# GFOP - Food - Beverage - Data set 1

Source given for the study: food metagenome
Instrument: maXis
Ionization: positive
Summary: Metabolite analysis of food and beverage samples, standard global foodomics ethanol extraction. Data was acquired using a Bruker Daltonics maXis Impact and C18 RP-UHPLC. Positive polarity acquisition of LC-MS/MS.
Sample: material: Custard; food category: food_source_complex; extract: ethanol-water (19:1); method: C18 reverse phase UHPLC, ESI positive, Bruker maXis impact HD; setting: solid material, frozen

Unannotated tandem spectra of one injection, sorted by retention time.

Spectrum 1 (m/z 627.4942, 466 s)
strong (>30%): 325.2410
medium (5-30%): 624.0475 326.2450 323.2625 184.0784 322.2557 321.2458 625.0486
weak (<5%): 309.2887 324.2625 307.2707 327.2485 133.0898 624.4238

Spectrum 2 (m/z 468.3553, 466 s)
strong (>30%): 294.3223
medium (5-30%): 312.3326 295.3250 466.3389 155.0141 392.3016 98.9863 448.3273
weak (<5%): 313.3352 142.0289 425.3145 296.3291 173.0259 133.0880

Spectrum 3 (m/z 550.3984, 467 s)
strong (>30%): 184.0773
medium (5-30%): 550.3986 104.1095 185.0814
weak (<5%): 532.3893 367.3297 125.0025 258.1150 86.0988 533.3850 105.1105 368.3296

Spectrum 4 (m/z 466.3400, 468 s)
strong (>30%): 294.3219
medium (5-30%): 295.3256 312.3327 466.3381 392.3020 155.0140 313.3355
weak (<5%): 448.3304 98.9858 296.3292 84.0833 393.3032 449.3268

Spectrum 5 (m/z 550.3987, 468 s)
strong (>30%): 184.0775
medium (5-30%): 550.3979 104.1097 185.0807
weak (<5%): 125.0017 86.0988 258.1148 532.3889 461.2744 341.3125 533.3941 367.3336 462.2783 116.0711

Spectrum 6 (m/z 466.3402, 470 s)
strong (>30%): 294.3224
medium (5-30%): 295.3260 312.3329 466.3404 155.0144 313.3384 448.3294
weak (<5%): 392.2983 142.0334 296.3298 84.0848 97.1050 294.2458 449.3298

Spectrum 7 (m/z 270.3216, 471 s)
strong (>30%): 270.3216
medium (5-30%): 85.1028
weak (<5%): 71.0889 182.0980 86.1036

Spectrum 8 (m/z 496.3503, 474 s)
strong (>30%): 355.3296 356.3328
medium (5-30%): 324.3312 184.0762 325.3368 496.3511
weak (<5%): 357.3336 155.0141 311.1964 329.2074 216.0666 281.2930 270.3252 95.0875

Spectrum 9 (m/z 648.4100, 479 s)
strong (>30%): 184.0773 283.2694
medium (5-30%): 309.2856 133.0887 89.0625 481.2701 525.2992 284.2704 569.3279 307.2710 310.2838 437.2425
weak (<5%): 265.2620 322.2810

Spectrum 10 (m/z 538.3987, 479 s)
strong (>30%): 184.0774
medium (5-30%): 538.3982 104.1092 520.3873
weak (<5%): 185.0797 125.0018 355.3271 258.1156 86.0971 521.3914 536.4157 199.0462

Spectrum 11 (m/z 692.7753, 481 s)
strong (>30%): 309.2859
medium (5-30%): 133.0882 525.2990 283.2697 310.2909 569.3246 184.0751 89.0627 481.2764 393.2155 177.1178 613.3544 437.2471 657.3763

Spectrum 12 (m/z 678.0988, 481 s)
strong (>30%): 309.2870 283.2689
medium (5-30%): 310.2910 133.0875 569.3262 89.0628 525.3004 481.2706 613.3561 184.0766 437.2441 570.3296 349.1906 284.2754

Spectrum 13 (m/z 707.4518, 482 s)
strong (>30%): 309.2856 310.2898
medium (5-30%): 365.1136 133.0880 569.3253 283.2697 525.3002 481.2737 184.0770 89.0628 437.2426 613.3551 177.1163 393.2233

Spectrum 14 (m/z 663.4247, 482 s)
strong (>30%): 309.2849
medium (5-30%): 283.2701 133.0879 310.2919 569.3229 481.2719 525.2990 613.3539 177.1158 184.0783 89.0613 261.1352 305.1632 437.2417

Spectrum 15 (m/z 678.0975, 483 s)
strong (>30%): 309.2848
medium (5-30%): 310.2896 133.0887 184.0784 569.3261 525.2985 283.2704 89.0619 481.2708 437.2485 177.1168 613.3491 265.2608 311.2905

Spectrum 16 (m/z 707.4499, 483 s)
strong (>30%): 309.2852
medium (5-30%): 133.0883 365.1153 310.2881 525.3007 184.0775 437.2449 613.3516 569.3252 89.0616 177.1165 481.2726 283.2715 265.2612

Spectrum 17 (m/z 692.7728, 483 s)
strong (>30%): 309.2861
medium (5-30%): 310.2905 133.0889 525.3008 569.3240 613.3524 481.2701 184.0785 89.0613 283.2704 437.2429 177.1178 657.3828 393.2175

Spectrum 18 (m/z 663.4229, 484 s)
strong (>30%): 309.2856
medium (5-30%): 133.0883 310.2879 184.0764 283.2704 525.3017 481.2741 89.0614 569.3274 437.2452 613.3552 349.1923 177.1158 393.2173

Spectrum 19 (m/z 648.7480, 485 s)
strong (>30%): 184.0773 309.2857
medium (5-30%): 310.2902 525.3022 133.0894 481.2732 437.2447 569.3264 185.0827 89.0620 283.2699 177.1158 393.2215 613.3556

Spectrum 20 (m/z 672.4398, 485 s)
strong (>30%): 309.2859
medium (5-30%): 310.2887 133.0888 89.0617 184.0780 177.1160 265.2586
weak (<5%): 650.0648 525.2992 613.3535 437.2413 134.0898 481.2669 109.1038

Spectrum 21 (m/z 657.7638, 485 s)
strong (>30%): 309.2855 133.0892
medium (5-30%): 177.1160 89.0622 310.2885 459.2902 339.2585 265.2587 569.3276 221.1452 525.3022
weak (<5%): 481.2702 135.1191 437.2469

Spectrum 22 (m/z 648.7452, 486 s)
strong (>30%): 309.2860
medium (5-30%): 184.0769 310.2898 569.3237 133.0887 89.0607 481.2735 525.3005 265.2578 613.3597 437.2452 177.1115 349.1901
weak (<5%): 393.2167

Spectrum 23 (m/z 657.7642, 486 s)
strong (>30%): 309.2854 133.0886
medium (5-30%): 339.2589 310.2895 177.1160 89.0623 525.3002 481.2748 340.2604
weak (<5%): 265.2583 459.2881 569.3295 311.2921 121.1056

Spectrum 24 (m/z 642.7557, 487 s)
strong (>30%): 309.2859
medium (5-30%): 133.0888 310.2892 89.0615 177.1149
weak (<5%): 265.2588 569.3248 311.2920 481.2728 121.1037 437.2456 109.1034 111.0463 247.2461

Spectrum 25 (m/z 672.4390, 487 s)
strong (>30%): 309.2862
medium (5-30%): 133.0884 310.2892 184.0771 89.0624 177.1163 525.3000 265.2565 613.3591
weak (<5%): 481.2725 569.3240 393.2177 311.2937 437.2424

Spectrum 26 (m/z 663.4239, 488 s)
strong (>30%): 309.2865
medium (5-30%): 310.2904 133.0890 481.2715 525.2991 89.0620 569.3242 265.2585 177.1152 393.2194 437.2514 613.3516
weak (<5%): 349.1938 135.1205

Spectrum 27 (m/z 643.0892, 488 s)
strong (>30%): 309.2858
medium (5-30%): 133.0888 310.2896 89.0622 177.1171 525.2964
weak (<5%): 265.2615 393.2166 621.0487 87.0462 481.2795 135.1172 247.2518 569.3297

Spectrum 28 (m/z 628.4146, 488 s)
strong (>30%): 309.2856
medium (5-30%): 310.2891 133.0891 89.0610 177.1157
weak (<5%): 569.3298 525.2988 265.2603 437.2513 121.1036 481.2740 393.2207 135.1199 149.1371

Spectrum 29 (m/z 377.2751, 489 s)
strong (>30%): 337.2137 377.2742 338.2158
medium (5-30%): 131.0036 149.0151 167.0281 355.2250 319.1990 320.2049 341.2031 223.0555 67.0572

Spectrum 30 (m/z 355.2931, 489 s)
strong (>30%): 263.2432 95.0881 109.1038 245.2321 161.1369 121.1040 123.1202 133.1038 81.0721 163.1525 147.1195 107.0881 135.1198
medium (5-30%): 149.1349

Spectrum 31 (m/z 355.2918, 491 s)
strong (>30%): 355.2901
medium (5-30%): 109.1039 95.0877 317.1873 245.2294 263.2409 119.0877 107.0888 335.2001 149.1314 161.1368 163.1528

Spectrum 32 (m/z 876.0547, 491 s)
strong (>30%): 309.2864 876.0467
medium (5-30%): 310.2888 133.0892 873.0376 872.5344 177.1166 873.5441 89.0617
weak (<5%): 481.2731 853.5273 437.2471 525.3004 569.3264

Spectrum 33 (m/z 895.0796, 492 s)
strong (>30%): 309.2866
medium (5-30%): 310.2891 133.0895 89.0618 177.1163
weak (<5%): 481.2739 525.3021 311.2925 437.2470 569.3265 349.1938 265.2590 393.2165 886.5616

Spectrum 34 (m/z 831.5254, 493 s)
strong (>30%): 309.2861 831.5164
medium (5-30%): 310.2889 133.0886 829.0123 828.5101 829.5146 177.1160
weak (<5%): 89.0620 437.2448 481.2723 809.5021 265.2599 311.2913

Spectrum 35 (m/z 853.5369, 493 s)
strong (>30%): 853.5301 309.2858
medium (5-30%): 310.2897 133.0882 851.0282 850.5184 177.1159 851.5302 89.0622
weak (<5%): 831.5153 481.2746 832.0189 393.2170 311.2916

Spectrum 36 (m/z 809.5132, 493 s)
strong (>30%): 809.5029 309.2857
medium (5-30%): 310.2886 133.0896 806.9958 806.4937
weak (<5%): 177.1146 807.5005 89.0622 311.2929 481.2714 265.2570 787.4865 437.2449

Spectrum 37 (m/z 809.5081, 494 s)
strong (>30%): 809.5034 309.2858
medium (5-30%): 310.2888 133.0888 806.4946 806.9942
weak (<5%): 184.0776 89.0620 807.5002 177.1158 787.4869 437.2448 481.2707 311.2930

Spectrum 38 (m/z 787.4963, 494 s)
strong (>30%): 787.4900 309.2859
medium (5-30%): 310.2887 133.0889 784.9855 784.4827 785.4818 89.0619 184.0748
weak (<5%): 265.2597 349.1910 481.2712 177.1158 525.2977

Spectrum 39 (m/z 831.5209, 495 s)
strong (>30%): 831.5161 309.2857
medium (5-30%): 310.2888 133.0885 829.0071 828.5082 89.0624 177.1168 829.5158
weak (<5%): 809.5051 481.2749 311.2918 437.2505 810.0076

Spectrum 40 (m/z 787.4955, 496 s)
strong (>30%): 787.4908 309.2864
medium (5-30%): 310.2890 133.0890 784.4859 184.0777 784.9849
weak (<5%): 89.0625 177.1156 265.2572 311.2923 481.2722 349.1937 785.4835

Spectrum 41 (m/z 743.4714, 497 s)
strong (>30%): 743.4638 309.2863
medium (5-30%): 310.2888 740.4532 133.0889 740.9557 89.0619
weak (<5%): 265.2573 741.4582 437.2472 177.1179 393.2138 311.2929 175.1008

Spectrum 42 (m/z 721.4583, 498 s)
strong (>30%): 721.4497 309.2862
medium (5-30%): 310.2887 184.0774 377.2736 133.0896 718.9427 718.4410 367.2547
weak (<5%): 265.2606 378.2773 719.4313 437.2493 89.0630

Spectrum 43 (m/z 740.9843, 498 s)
strong (>30%): 309.2855
medium (5-30%): 310.2871 133.0889 184.0774 89.0619
weak (<5%): 437.2425 177.1180 265.2615 349.1913 393.2249 481.2756 702.4968 311.2905 738.4925

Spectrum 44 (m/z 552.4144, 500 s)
strong (>30%): 184.0775 552.4155
medium (5-30%): 104.1099 534.4073 185.0818
weak (<5%): 86.0984 125.0031 369.3433 258.1163 370.3493 105.1133 104.0853 535.4102

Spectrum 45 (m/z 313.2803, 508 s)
strong (>30%): 313.2800
medium (5-30%): 257.2541 85.1054 95.0869 81.0720 103.0777 109.1021 97.1033 71.0867 149.0592
weak (<5%): 137.1336 89.0633 96.0910

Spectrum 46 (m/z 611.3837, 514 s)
strong (>30%): 611.3810 283.2692
medium (5-30%): 284.2723 184.0771
weak (<5%): 133.0895 309.2855 608.8743 608.3705 89.0625 479.2610 239.2450 523.2822 311.2984 609.3897

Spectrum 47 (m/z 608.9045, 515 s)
strong (>30%): 283.2693
medium (5-30%): 184.0756 284.2733 309.2846 285.2728 311.3015 325.2151
weak (<5%): 133.0881 607.3980 144.0822 185.0815 177.1126 307.2684 89.0606

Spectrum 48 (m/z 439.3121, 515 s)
strong (>30%): 439.3124
medium (5-30%): 285.2494 437.2970 155.0695
weak (<5%): 337.2154 286.2495 357.2380 339.2275 229.2218 307.2312 80.9493 188.0731

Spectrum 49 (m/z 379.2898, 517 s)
strong (>30%): 379.2884 339.2270
medium (5-30%): 340.2274 357.2365 149.0151 131.0046
weak (<5%): 358.2458 223.0488 112.0294 167.0264

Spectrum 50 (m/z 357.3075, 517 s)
strong (>30%): 135.1194 121.1041 265.2580 247.2469 95.0875 149.1359 339.2960 109.1038 81.0719 93.0715 107.0875 97.1039
medium (5-30%): 123.1191 83.0875

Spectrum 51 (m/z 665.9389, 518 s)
strong (>30%): 309.2854
medium (5-30%): 310.2883 133.0883
weak (<5%): 89.0617 311.2914 177.1153 393.2169 265.2585 111.0468 479.2556 435.2318 121.1043 523.2850 155.0734

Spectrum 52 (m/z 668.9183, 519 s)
strong (>30%): 668.9180 309.2856
medium (5-30%): 310.2886
weak (<5%): 133.0892 665.4072 393.2196 481.2687 311.2933 567.3111 437.2425 523.2787 184.0763 265.2578 479.2537

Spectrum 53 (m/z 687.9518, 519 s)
strong (>30%): 309.2859
medium (5-30%): 310.2878 133.0873 89.0627 184.0761
weak (<5%): 144.0789 177.1166 353.3139 393.2148 311.2924 265.2516 624.3896 437.2400 349.1891

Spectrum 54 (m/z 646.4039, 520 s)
strong (>30%): 646.4036 309.2859
medium (5-30%): 310.2893
weak (<5%): 133.0885 311.2929 89.0622 479.2578 643.3960 643.9006 437.2420 523.2809 265.2581 435.2316 349.1900

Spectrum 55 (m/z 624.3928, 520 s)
strong (>30%): 624.3902 622.0421 309.2859
medium (5-30%): 310.2898 540.0181
weak (<5%): 558.0273 478.0011 476.0027 621.3823 393.9800 133.0882 621.8867 455.9975 311.2932

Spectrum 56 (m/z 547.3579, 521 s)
strong (>30%): 547.3586 283.2693
medium (5-30%): 284.2713 119.0870 307.2701 545.3434
weak (<5%): 133.0867 309.2781 89.0618 545.8444 285.2778 377.2251 177.1168 144.0846

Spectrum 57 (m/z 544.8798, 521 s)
strong (>30%): 283.2686
medium (5-30%): 309.2860 284.2697 133.0894 307.2716 119.0876 377.2210 95.0868 184.0777
weak (<5%): 89.0612 263.1333 144.0811 97.1064

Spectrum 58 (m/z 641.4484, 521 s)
strong (>30%): 309.2862
medium (5-30%): 310.2893 133.0877
weak (<5%): 177.1151 89.0626 393.2176 265.2578 99.0466 144.0806 311.2938 349.1891 291.2703 580.3666 155.0741

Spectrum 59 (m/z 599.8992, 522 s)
strong (>30%): 309.2861
medium (5-30%): 310.2896 133.0892
weak (<5%): 89.0622 265.2589 311.2929 177.1164 479.2589 393.2191 435.2311 99.0466 349.1904 247.2471 135.1199

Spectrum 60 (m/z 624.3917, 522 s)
strong (>30%): 622.0427
medium (5-30%): 309.2859 624.3907 540.0181 310.2896
weak (<5%): 478.0001 558.0302 476.0041 393.9800 455.9970 133.0883 413.9855 415.9820 541.0230

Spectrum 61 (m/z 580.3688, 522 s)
strong (>30%): 580.3633 309.2860
medium (5-30%): 310.2889
weak (<5%): 577.3541 133.0889 577.8583 89.0623 311.2931 435.2307 479.2557 265.2596 121.1034 99.0459 578.3574

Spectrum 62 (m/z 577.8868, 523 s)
strong (>30%): 309.2859
medium (5-30%): 310.2891
weak (<5%): 133.0890 89.0623 311.2917 265.2591 99.0459 135.1198 479.2572 435.2281 177.1161 391.2024 155.0736 437.2475

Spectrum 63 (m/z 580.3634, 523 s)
strong (>30%): 580.3631 309.2861
medium (5-30%): 310.2893
weak (<5%): 89.0621 577.3546 133.0890 265.2588 577.8577 435.2309 135.1205 311.2928 479.2559 121.1036 99.0459

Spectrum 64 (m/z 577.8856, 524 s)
strong (>30%): 309.2860
medium (5-30%): 310.2895
weak (<5%): 133.0891 89.0623 265.2577 311.2927 391.2054 393.2178 95.0882 99.0460 135.1195 435.2336 121.1044 349.1895

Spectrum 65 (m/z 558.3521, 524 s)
strong (>30%): 558.3496 309.2858
medium (5-30%): 310.2893
weak (<5%): 555.3423 133.0889 555.8429 311.2917 135.1193 265.2602 89.0627 109.1028 391.2044 435.2310 99.0459

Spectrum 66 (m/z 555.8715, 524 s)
strong (>30%): 309.2858
medium (5-30%): 310.2888
weak (<5%): 133.0894 89.0620 265.2598 99.0464 311.2946 121.1029 435.2306 95.0878 391.2037 177.1170 135.1201 479.2547

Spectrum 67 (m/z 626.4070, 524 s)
strong (>30%): 626.4067 623.0461 309.2860
medium (5-30%): 624.3904 310.2895 624.0475 624.8959 541.0236
weak (<5%): 133.0887 559.0304 89.0621 144.0822 311.2962 166.0932

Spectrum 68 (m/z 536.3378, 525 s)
strong (>30%): 536.3358 309.2860
medium (5-30%): 310.2895
weak (<5%): 533.3280 533.8286 133.0894 99.0474 135.1203 89.0615 311.2922 265.2572 121.1050 95.0878 534.3314

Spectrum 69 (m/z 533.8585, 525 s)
strong (>30%): 309.2859
medium (5-30%): 310.2891 133.0891
weak (<5%): 265.2604 135.1197 89.0618 99.0471 121.1041 95.0884 311.2942 247.2465 435.2274 155.0740 479.2565

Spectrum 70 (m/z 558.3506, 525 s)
strong (>30%): 309.2859 558.3499
medium (5-30%): 310.2895 133.0878 89.0623
weak (<5%): 177.1149 135.1204 311.2924 265.2583 121.1041 95.0888 393.2166 144.0800 349.1919

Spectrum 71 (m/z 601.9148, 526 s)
strong (>30%): 309.2866
medium (5-30%): 310.2892 133.0885 177.1160
weak (<5%): 89.0629 144.0795 393.2194 437.2405 166.0943 311.2903 121.1042 349.1882 265.2575 305.1652

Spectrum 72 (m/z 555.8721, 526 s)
strong (>30%): 309.2863
medium (5-30%): 310.2895 133.0887
weak (<5%): 393.2182 89.0622 177.1165 265.2574 144.0807 437.2477 121.1042 349.1922 135.1199 311.2907 95.0875

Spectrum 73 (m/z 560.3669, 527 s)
strong (>30%): 560.3659 309.2863
medium (5-30%): 310.2892
weak (<5%): 133.0887 558.3535 89.0619 557.3582 393.2192 349.1905 557.8585 311.2929 177.1155 144.0799 265.2598

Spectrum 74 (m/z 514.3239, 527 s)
strong (>30%): 309.2863 514.3235
medium (5-30%): 310.2898 511.3159 133.0893
weak (<5%): 511.8164 89.0614 135.1221 311.2923 95.0889 512.3178 99.0443 121.1013 109.1019

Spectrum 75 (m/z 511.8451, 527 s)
strong (>30%): 309.2865
medium (5-30%): 310.2893
weak (<5%): 89.0620 121.1039 133.0868 265.2593 177.1171 135.1198 95.0881 83.0874 247.2465 353.3184 161.0685 393.2135

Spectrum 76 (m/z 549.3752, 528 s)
strong (>30%): 309.2859
medium (5-30%): 310.2891 133.0888
weak (<5%): 89.0622 177.1163 135.1204 349.1900 353.3162 311.2956 437.2470 265.2598 121.1045 393.2173 309.2236

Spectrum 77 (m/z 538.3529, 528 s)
strong (>30%): 538.3521 309.2863
medium (5-30%): 310.2900
weak (<5%): 133.0893 535.3418 89.0621 349.1911 393.2188 311.2925 265.2601 121.1043 135.1201 177.1163 95.0872

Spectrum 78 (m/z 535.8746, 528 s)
strong (>30%): 309.2864
medium (5-30%): 310.2897 133.0888
weak (<5%): 89.0619 135.1194 393.2164 177.1178 265.2579 121.1044 349.1914 311.2935 109.1041 144.0804 95.0881

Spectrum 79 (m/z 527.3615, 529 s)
strong (>30%): 309.2867
medium (5-30%): 310.2901 133.0891 89.0619
weak (<5%): 177.1169 135.1200 393.2191 184.0785 311.2919 109.1036 349.1917 95.0870 121.1050 265.2600

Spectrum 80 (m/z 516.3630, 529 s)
strong (>30%): 309.2860
medium (5-30%): 310.2895
weak (<5%): 513.3301 133.0892 89.0621 513.8362 393.2195 265.2596 135.1203 311.2923 121.1042 95.0876 514.3318 109.1042

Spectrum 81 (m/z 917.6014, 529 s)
strong (>30%): 917.6013
medium (5-30%): 309.2870 310.2891
weak (<5%): 311.2927 133.0895 913.6479

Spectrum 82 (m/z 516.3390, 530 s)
strong (>30%): 516.3381 309.2862
medium (5-30%): 310.2904
weak (<5%): 513.3309 349.1910 265.2596 89.0619 133.0871 135.1188 513.8322 393.2162 109.1041 437.2466 514.3268

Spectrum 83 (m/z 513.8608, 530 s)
strong (>30%): 309.2859
medium (5-30%): 310.2892
weak (<5%): 135.1203 133.0898 89.0621 121.1033 393.2223 265.2585 349.1862 311.2940 95.0867 97.1039 109.1031 81.0720

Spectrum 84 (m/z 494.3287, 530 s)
strong (>30%): 494.3250 309.2857
medium (5-30%): 310.2892 491.3174
weak (<5%): 491.8173 133.0889 89.0624 135.1192 265.2578 492.3203 196.0891 393.2183 311.2913 121.1036

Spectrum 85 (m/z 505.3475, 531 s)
strong (>30%): 309.2867
medium (5-30%): 310.2895 89.0614 133.0905
weak (<5%): 393.2213 177.1160 135.1198 121.1058 95.0862 437.2486 265.2584 365.1113 109.1039 487.3030

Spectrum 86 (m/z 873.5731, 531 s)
strong (>30%): 873.5734
medium (5-30%): 309.2857 310.2906
weak (<5%): 184.0785 133.0889 177.1158 311.2918 855.6195 353.3149 89.0620

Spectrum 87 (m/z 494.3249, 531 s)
strong (>30%): 494.3246 309.2852
medium (5-30%): 310.2873
weak (<5%): 491.8175 491.3133 492.3224 196.0918 89.0624 121.1035 205.0963 107.0886 95.0882 184.0774 81.0713

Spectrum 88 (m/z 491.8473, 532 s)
strong (>30%): 309.2847
medium (5-30%): 310.2906 240.1173 196.0888 121.1038 349.1934 265.2596
weak (<5%): 109.1032 149.1349 135.1210 218.0994 174.0740 89.0617 95.0894

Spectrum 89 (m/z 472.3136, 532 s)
strong (>30%): 472.3114 309.2862
medium (5-30%): 469.3025 310.2878 469.8038 174.0788 196.0892 470.3051 218.1020
weak (<5%): 277.1017 265.2599 95.0892 89.0629 240.1182

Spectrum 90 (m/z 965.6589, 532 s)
strong (>30%): 965.6588
medium (5-30%): 962.6312 961.6291 309.2860 310.2910 963.6324
weak (<5%): 133.0885 311.2935 184.0775 177.1160 89.0637 365.1108 353.3103

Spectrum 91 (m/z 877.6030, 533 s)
strong (>30%): 877.6030
medium (5-30%): 309.2852 310.2887
weak (<5%): 311.2914 133.0885 873.6485 874.6532
